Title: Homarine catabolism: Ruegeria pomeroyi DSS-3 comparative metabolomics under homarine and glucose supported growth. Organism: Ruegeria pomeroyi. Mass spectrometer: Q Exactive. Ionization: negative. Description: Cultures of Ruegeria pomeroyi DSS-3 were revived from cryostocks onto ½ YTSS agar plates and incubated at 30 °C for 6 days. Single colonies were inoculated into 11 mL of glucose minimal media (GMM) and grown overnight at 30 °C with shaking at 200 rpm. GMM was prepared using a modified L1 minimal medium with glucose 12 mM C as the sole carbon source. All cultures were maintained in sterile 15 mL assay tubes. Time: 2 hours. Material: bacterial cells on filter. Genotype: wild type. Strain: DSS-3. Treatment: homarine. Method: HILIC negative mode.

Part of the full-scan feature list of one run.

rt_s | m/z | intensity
168 | 127.003 | 3.7e4
169 | 313.931 | 4.0e4
170 | 162.078 | 6.8e4
170 | 152.046 | 5.4e4
170 | 149.046 | 4.7e4
170 | 85.039 | 3.8e4
170 | 140.046 | 3.3e4
171 | 61.014 | 6.4e4
172 | 339.200 | 4.0e4
172 | 226.929 | 3.7e4
172 | 258.921 | 3.4e4
173 | 166.956 | 3.7e4
174 | 135.970 | 4.1e4
175 | 121.982 | 3.3e4
177 | 283.630 | 3.6e4
181 | 61.016 | 5.7e4
182 | 110.035 | 3.2e5
182 | 150.066 | 3.2e5
182 | 123.055 | 3.1e5
182 | 135.067 | 3.0e5
182 | 108.019 | 2.9e5
182 | 147.067 | 2.6e5
182 | 177.077 | 2.6e5
182 | 138.066 | 2.6e5
182 | 125.035 | 2.5e5
182 | 118.040 | 2.5e5
182 | 97.040 | 2.4e5
182 | 111.019 | 2.3e5
182 | 175.062 | 2.3e5
182 | 111.055 | 2.2e5
182 | 131.035 | 2.1e5
182 | 149.046 | 2.0e5
182 | 84.019 | 2.0e5
182 | 69.008 | 1.9e5
182 | 160.062 | 1.8e5
182 | 152.046 | 1.8e5
182 | 113.034 | 1.7e5
182 | 162.066 | 1.7e5
182 | 159.067 | 1.7e5
182 | 134.071 | 1.7e5
182 | 96.008 | 1.7e5
182 | 140.045 | 1.6e5
182 | 121.040 | 1.6e5
182 | 189.077 | 1.6e5
182 | 108.056 | 1.5e5
182 | 67.029 | 1.4e5
182 | 126.030 | 1.4e5
182 | 172.062 | 1.3e5
182 | 127.050 | 1.3e5
182 | 98.035 | 1.3e5
182 | 123.019 | 1.1e5
182 | 93.008 | 1.1e5
182 | 137.035 | 1.0e5
182 | 150.030 | 9.9e4
182 | 165.077 | 9.9e4
182 | 94.029 | 9.7e4
182 | 190.073 | 9.2e4
182 | 87.019 | 9.1e4
182 | 146.035 | 9.1e4
182 | 116.024 | 8.2e4
182 | 164.082 | 8.0e4
182 | 138.030 | 7.8e4
182 | 216.089 | 7.6e4
182 | 187.062 | 7.3e4
182 | 205.073 | 6.9e4
182 | 135.055 | 6.7e4
182 | 99.055 | 6.0e4
182 | 225.089 | 5.5e4
182 | 89.013 | 5.0e4
182 | 135.030 | 4.9e4
182 | 129.029 | 4.2e4
182 | 152.034 | 3.7e4
183 | 157.051 | 1.8e5
183 | 61.004 | 7.4e4
184 | 133.991 | 8.7e4
184 | 226.925 | 4.0e4
184 | 71.013 | 4.9e4
184 | 339.200 | 4.6e4
184 | 61.004 | 4.0e4
186 | 171.067 | 1.9e5
186 | 90.009 | 8.8e4
186 | 119.060 | 6.6e4
189 | 128.053 | 6.3e4
189 | 115.050 | 4.7e4
190 | 146.024 | 5.3e4
190 | 226.922 | 4.6e4
190 | 114.935 | 3.8e4
191 | 130.057 | 4.5e4
191 | 285.271 | 4.3e4
191 | 135.970 | 4.0e4
191 | 241.217 | 3.4e4
193 | 108.995 | 4.5e4
193 | 265.157 | 4.2e4
193 | 294.180 | 3.5e4
194 | 206.163 | 4.3e4
195 | 257.239 | 3.4e4
196 | 215.056 | 3.8e4
198 | 136.990 | 6.4e4
199 | 71.013 | 5.5e4
200 | 95.975 | 5.7e4
200 | 164.034 | 4.7e4
200 | 188.939 | 4.3e4
201 | 238.128 | 5.9e4
201 | 107.037 | 3.8e4
201 | 135.970 | 3.8e4
201 | 103.039 | 3.5e4
203 | 104.024 | 3.8e4
203 | 157.086 | 3.5e4
204 | 233.066 | 2.1e5
204 | 241.217 | 3.6e4
205 | 132.019 | 3.9e4
206 | 128.009 | 4.2e4
207 | 213.089 | 4.0e4
207 | 118.926 | 3.7e4
208 | 129.055 | 3.5e4
208 | 258.921 | 3.5e4
209 | 89.013 | 3.6e4
211 | 216.089 | 3.9e4
212 | 66.009 | 2.0e5
212 | 200.094 | 7.0e4
212 | 161.082 | 6.8e4
212 | 76.011 | 6.1e4
212 | 202.073 | 5.3e4
212 | 174.078 | 5.2e4
212 | 133.059 | 5.2e4
212 | 94.029 | 5.1e4
212 | 116.034 | 4.6e4
212 | 84.044 | 4.3e4
212 | 150.030 | 4.2e4
212 | 203.093 | 4.1e4
212 | 98.035 | 3.9e4
212 | 160.062 | 3.5e4
213 | 133.040 | 6.1e4
213 | 117.055 | 3.8e4
213 | 226.915 | 3.7e4
214 | 185.082 | 4.5e4
215 | 169.069 | 1.4e5
215 | 358.065 | 6.0e4
215 | 142.050 | 5.1e4
215 | 134.046 | 4.2e4
215 | 99.925 | 3.8e4
215 | 250.145 | 3.5e4
216 | 61.016 | 6.2e4
216 | 184.062 | 3.4e4
217 | 170.996 | 6.2e4
217 | 226.919 | 4.4e4
217 | 228.070 | 4.1e4
217 | 336.899 | 3.7e4
217 | 110.024 | 3.4e4
218 | 178.528 | 5.0e4
218 | 122.024 | 4.3e4
220 | 76.987 | 1.2e5
220 | 92.032 | 3.4e4
220 | 78.918 | 3.4e4
221 | 110.975 | 3.3e5
221 | 221.154 | 9.6e4
221 | 339.200 | 4.3e4
222 | 357.062 | 2.4e5
222 | 178.027 | 1.8e5
222 | 168.066 | 1.5e5
222 | 150.055 | 4.3e4
222 | 157.086 | 3.8e4
223 | 61.001 | 2.5e5
223 | 160.972 | 8.0e4
223 | 168.999 | 6.3e4
223 | 80.916 | 4.2e4
223 | 474.286 | 4.3e4
223 | 150.988 | 4.2e4
223 | 89.013 | 3.9e4
224 | 183.067 | 4.1e4
224 | 156.996 | 3.5e4
225 | 115.039 | 7.9e4
225 | 114.055 | 4.4e4
225 | 103.039 | 4.1e4
225 | 164.034 | 3.7e4
226 | 61.026 | 4.1e4
226 | 213.088 | 3.8e4
228 | 123.019 | 5.4e4
228 | 225.089 | 4.9e4
228 | 151.062 | 4.7e4
228 | 337.331 | 3.8e4
228 | 129.055 | 3.5e4
229 | 87.008 | 1.2e5
229 | 138.030 | 3.8e4
229 | 78.918 | 3.7e4
230 | 205.159 | 2.3e5
230 | 310.902 | 4.8e4
231 | 84.950 | 2.2e5
231 | 112.039 | 8.7e4
231 | 200.094 | 4.6e4
231 | 174.078 | 3.8e4
231 | 84.019 | 3.6e4
232 | 194.076 | 5.0e4
233 | 80.965 | 3.5e4
234 | 160.051 | 4.5e4
234 | 213.012 | 3.3e4
235 | 155.001 | 4.9e4
235 | 110.043 | 4.9e4
235 | 206.163 | 4.7e4
235 | 162.959 | 4.2e4
